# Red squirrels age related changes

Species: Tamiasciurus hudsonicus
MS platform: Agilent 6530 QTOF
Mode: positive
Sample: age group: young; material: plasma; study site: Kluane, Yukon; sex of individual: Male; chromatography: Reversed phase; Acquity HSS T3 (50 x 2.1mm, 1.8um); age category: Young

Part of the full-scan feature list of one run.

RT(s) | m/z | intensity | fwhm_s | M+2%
1302 | 399.238 | 9.2e3 | 4 | -
1302 | 199.170 | 6.0e3 | 4 | -
1302 | 433.294 | 3.9e3 | 5 | -
1303 | 277.217 | 1.2e4 | 3 | -
1303 | 237.186 | 1.1e4 | 4 | -
1303 | 972.601 | 1.1e4 | 4 | 38
1303 | 537.301 | 7.4e3 | 3 | -
1303 | 313.239 | 6.3e3 | 4 | -
1303 | 351.194 | 4.5e3 | 3 | -
1303 | 434.756 | 4.1e3 | 3 | -
1303 | 309.234 | 3.2e3 | 5 | -
1304 | 291.198 | 3.7e3 | 4 | -
1304 | 211.206 | 3.6e3 | 3 | -
1305 | 239.165 | 6.3e3 | 3 | -
1305 | 489.318 | 4.7e3 | 8 | -
1305 | 835.608 | 3.7e3 | 2 | -
1305 | 371.295 | 1.4e4 | 4 | -
1305 | 389.306 | 1.3e4 | 2 | -
1305 | 141.959 | 7.5e3 | 33 | -
1305 | 498.262 | 6.3e3 | 4 | -
1305 | 372.303 | 5.2e3 | 4 | -
1305 | 397.297 | 4.8e3 | 4 | -
1305 | 99.969 | 3.9e3 | 26 | -
1305 | 261.147 | 3.3e3 | 3 | -
1306 | 516.306 | 7.5e3 | 8 | -
1306 | 432.286 | 5.0e3 | 5 | -
1306 | 457.295 | 4.3e3 | 5 | -
1306 | 433.274 | 4.1e3 | 2 | -
1306 | 363.254 | 4.0e3 | 4 | -
1306 | 140.994 | 3.4e3 | 22 | -
1306 | 494.325 | 1.6e4 | 7 | 12
1306 | 143.959 | 1.1e4 | 24 | -
1306 | 403.246 | 7.0e3 | 5 | -
1306 | 409.295 | 4.8e3 | 6 | -
1306 | 395.276 | 3.4e3 | 5 | -
1306 | 595.409 | 3.4e3 | 4 | -
1307 | 323.224 | 1.3e4 | 4 | -
1307 | 537.412 | 4.5e3 | 4 | -
1307 | 387.286 | 3.3e3 | 3 | -
1307 | 405.298 | 1.6e4 | 4 | -
